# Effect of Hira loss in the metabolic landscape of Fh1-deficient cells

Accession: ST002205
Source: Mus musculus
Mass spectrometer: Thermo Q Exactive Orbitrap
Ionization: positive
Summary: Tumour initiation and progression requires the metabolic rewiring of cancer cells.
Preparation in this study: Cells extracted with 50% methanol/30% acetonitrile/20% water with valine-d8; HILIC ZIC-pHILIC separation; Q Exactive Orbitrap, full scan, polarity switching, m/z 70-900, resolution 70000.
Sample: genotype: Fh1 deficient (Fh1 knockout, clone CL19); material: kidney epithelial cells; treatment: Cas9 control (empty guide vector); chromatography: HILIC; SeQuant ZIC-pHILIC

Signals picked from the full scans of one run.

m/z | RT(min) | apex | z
259.190 | 1.45 | 5.1e5 | -
394.316 | 1.45 | 4.8e5 | -
87.623 | 1.45 | 4.6e5 | -
776.607 | 1.45 | 4.5e5 | -
377.233 | 1.45 | 4.2e5 | -
190.395 | 1.45 | 3.7e5 | -
784.617 | 1.45 | 3.2e5 | -
604.353 | 1.47 | 2.2e6 | 1
648.379 | 1.47 | 1.8e6 | 1
163.075 | 1.47 | 1.5e6 | -
155.047 | 1.47 | 1.3e6 | -
399.358 | 1.47 | 1.3e6 | -
235.154 | 1.47 | 1.0e6 | -
508.376 | 1.47 | 9.4e5 | -
228.196 | 1.47 | 8.9e5 | -
564.358 | 1.47 | 8.8e5 | -
736.431 | 1.47 | 7.6e5 | -
259.169 | 1.47 | 6.5e5 | -
316.177 | 1.47 | 5.8e5 | -
550.386 | 1.47 | 5.2e5 | -
544.339 | 1.47 | 4.9e5 | -
824.649 | 1.47 | 4.6e5 | -
177.055 | 1.47 | 4.3e5 | -
324.216 | 1.47 | 3.9e5 | -
652.412 | 1.47 | 3.7e5 | -
560.327 | 1.49 | 2.1e6 | 1
239.128 | 1.49 | 1.7e6 | -
406.352 | 1.49 | 1.6e6 | 1
520.333 | 1.49 | 1.3e6 | -
251.185 | 1.49 | 1.0e6 | -
480.344 | 1.49 | 9.5e5 | -
427.389 | 1.49 | 9.4e5 | -
224.185 | 1.49 | 7.4e5 | -
438.297 | 1.49 | 7.3e5 | -
158.154 | 1.49 | 7.1e5 | -
398.326 | 1.49 | 5.0e5 | -
516.301 | 1.51 | 2.1e6 | 1
192.138 | 1.51 | 2.0e6 | -
476.306 | 1.51 | 2.0e6 | -
482.360 | 1.51 | 1.8e6 | 1
358.222 | 1.51 | 1.3e6 | -
466.329 | 1.51 | 5.4e5 | -
472.275 | 1.53 | 2.0e6 | -
244.191 | 1.53 | 1.7e6 | -
163.133 | 1.53 | 1.5e6 | -
226.180 | 1.53 | 1.3e6 | -
329.153 | 1.53 | 1.2e6 | -
732.585 | 1.53 | 1.2e6 | -
244.227 | 1.53 | 9.7e5 | -
153.091 | 1.53 | 8.7e5 | -
171.102 | 1.53 | 8.3e5 | -
400.342 | 1.53 | 7.3e5 | -
149.060 | 1.53 | 5.1e5 | -
118.065 | 1.53 | 4.8e5 | -
336.180 | 1.53 | 4.0e5 | -
179.128 | 1.55 | 2.1e6 | -
428.249 | 1.55 | 1.6e6 | -
172.133 | 1.55 | 1.3e6 | -
245.186 | 1.55 | 1.1e6 | -
365.207 | 1.55 | 9.0e5 | -
258.279 | 1.55 | 7.2e5 | -
183.101 | 1.55 | 6.9e5 | -
468.308 | 1.55 | 6.7e5 | -
217.107 | 1.55 | 5.5e5 | -
167.107 | 1.55 | 4.6e5 | -
334.294 | 1.55 | 4.4e5 | -
213.112 | 1.55 | 3.6e5 | -
505.220 | 1.57 | 2.4e6 | -
165.113 | 1.57 | 1.9e6 | -
384.221 | 1.57 | 1.1e6 | -
313.175 | 1.57 | 1.0e6 | -
146.117 | 1.57 | 9.2e5 | -
188.128 | 1.57 | 8.8e5 | -
246.133 | 1.57 | 8.1e5 | -
288.144 | 1.57 | 7.3e5 | -
244.118 | 1.57 | 7.2e5 | -
155.107 | 1.57 | 5.9e5 | -
262.143 | 1.57 | 5.6e5 | -
231.124 | 1.57 | 5.3e5 | -
353.207 | 1.57 | 4.7e5 | -
210.112 | 1.57 | 4.3e5 | -
167.101 | 1.57 | 4.3e5 | -
387.358 | 1.57 | 4.0e5 | -
422.183 | 1.59 | 2.2e6 | -
228.123 | 1.59 | 1.9e6 | -
212.082 | 1.59 | 1.6e6 | -
260.185 | 1.59 | 1.2e6 | -
225.134 | 1.59 | 1.1e6 | -
396.168 | 1.59 | 9.5e5 | -
233.149 | 1.59 | 9.4e5 | -
438.178 | 1.59 | 8.4e5 | -
260.160 | 1.59 | 8.0e5 | -
410.183 | 1.59 | 8.0e5 | -
215.139 | 1.59 | 7.0e5 | -
180.102 | 1.59 | 6.8e5 | -
336.146 | 1.59 | 5.6e5 | -
229.118 | 1.59 | 4.0e5 | -
156.138 | 1.59 | 2.9e5 | -
315.173 | 1.61 | 2.2e6 | -
319.303 | 1.61 | 1.9e6 | -
198.124 | 1.61 | 6.4e5 | -
663.314 | 1.61 | 6.3e5 | -
167.086 | 1.61 | 6.3e5 | -
330.155 | 1.61 | 6.2e5 | -
280.121 | 1.61 | 6.0e5 | -
532.720 | 1.61 | 4.2e5 | -
326.159 | 1.61 | 4.1e5 | -
126.091 | 1.61 | 3.2e5 | -
194.117 | 1.63 | 2.1e6 | -
290.268 | 1.63 | 1.4e6 | -
184.090 | 1.63 | 1.2e6 | -
189.123 | 1.63 | 1.0e6 | -
151.096 | 1.63 | 9.5e5 | -
311.179 | 1.63 | 9.3e5 | 1
160.097 | 1.63 | 8.9e5 | -
345.184 | 1.63 | 8.8e5 | -
311.164 | 1.63 | 8.8e5 | -
219.133 | 1.63 | 7.4e5 | -
246.170 | 1.63 | 6.9e5 | -
524.215 | 1.63 | 5.7e5 | -
142.086 | 1.63 | 5.6e5 | -
157.097 | 1.63 | 5.5e5 | -
615.261 | 1.63 | 5.5e5 | -
125.107 | 1.63 | 5.1e5 | -
196.097 | 1.63 | 4.9e5 | -
312.143 | 1.63 | 4.0e5 | -
154.086 | 1.63 | 4.0e5 | -
624.646 | 1.63 | 3.8e5 | -
281.149 | 1.63 | 3.3e5 | -
109.058 | 1.63 | 3.0e5 | -
219.112 | 1.63 | 2.9e5 | -
210.079 | 1.65 | 1.5e6 | -
84.620 | 1.65 | 8.3e5 | -
120.065 | 1.65 | 8.2e5 | -
385.196 | 1.65 | 7.2e5 | -
158.081 | 1.65 | 5.7e5 | -
168.123 | 1.65 | 4.9e5 | -
130.123 | 1.65 | 4.5e5 | -
184.097 | 1.65 | 4.0e5 | -
100.076 | 1.65 | 3.9e5 | -
172.110 | 1.65 | 3.1e5 | -
521.215 | 1.65 | 3.0e5 | -
242.099 | 1.67 | 2.1e6 | -
213.123 | 1.67 | 8.0e5 | -
227.175 | 1.67 | 5.3e5 | -
282.278 | 1.67 | 4.9e5 | -
87.510 | 1.67 | 4.1e5 | -
308.091 | 1.67 | 3.0e5 | -
188.092 | 1.67 | 2.7e5 | -
755.574 | 1.67 | 2.7e5 | -
213.094 | 1.69 | 2.0e6 | -
148.042 | 1.69 | 1.1e6 | -
453.187 | 1.69 | 8.9e5 | -
202.107 | 1.69 | 8.2e5 | -
271.074 | 1.69 | 6.6e5 | -
247.245 | 1.69 | 4.9e5 | -
824.649 | 1.69 | 4.2e5 | -
302.305 | 1.69 | 4.1e5 | -
324.091 | 1.69 | 4.0e5 | -
168.113 | 1.69 | 3.8e5 | -
660.554 | 1.69 | 2.7e5 | -
129.066 | 1.70 | 4.9e5 | -
172.097 | 1.70 | 4.6e5 | -
860.613 | 1.70 | 4.5e5 | -
178.122 | 1.70 | 4.0e5 | -
169.097 | 1.70 | 3.1e5 | -
273.090 | 1.72 | 2.1e6 | 1
382.200 | 1.72 | 1.2e6 | -
86.060 | 1.72 | 1.1e6 | -
231.133 | 1.72 | 8.2e5 | -
188.175 | 1.72 | 6.7e5 | -
187.127 | 1.72 | 5.6e5 | -
125.090 | 1.72 | 3.9e5 | -
539.226 | 1.72 | 3.8e5 | -
187.107 | 1.74 | 1.2e6 | -
298.096 | 1.74 | 8.3e5 | -
146.081 | 1.74 | 7.7e5 | -
157.170 | 1.74 | 7.3e5 | -
113.071 | 1.74 | 6.4e5 | -
272.106 | 1.74 | 3.9e5 | -
775.637 | 1.74 | 3.4e5 | -
644.559 | 1.74 | 3.2e5 | -
409.175 | 1.74 | 3.0e5 | -
156.081 | 1.74 | 2.7e5 | -
312.159 | 1.74 | 2.0e5 | -
355.063 | 1.76 | 1.3e6 | -
323.174 | 1.76 | 1.0e6 | -
168.069 | 1.76 | 5.2e5 | -
401.194 | 1.76 | 3.3e5 | -
196.648 | 1.76 | 2.4e5 | -
190.957 | 1.76 | 2.3e5 | -
196.080 | 1.78 | 5.1e5 | -
386.377 | 1.78 | 5.0e5 | -
215.102 | 1.78 | 4.3e5 | -
161.092 | 1.78 | 3.7e5 | -
317.170 | 1.78 | 3.1e5 | -
121.039 | 1.78 | 3.0e5 | -
202.180 | 1.78 | 2.4e5 | -
146.165 | 1.80 | 2.2e6 | -
139.050 | 1.80 | 5.2e5 | -
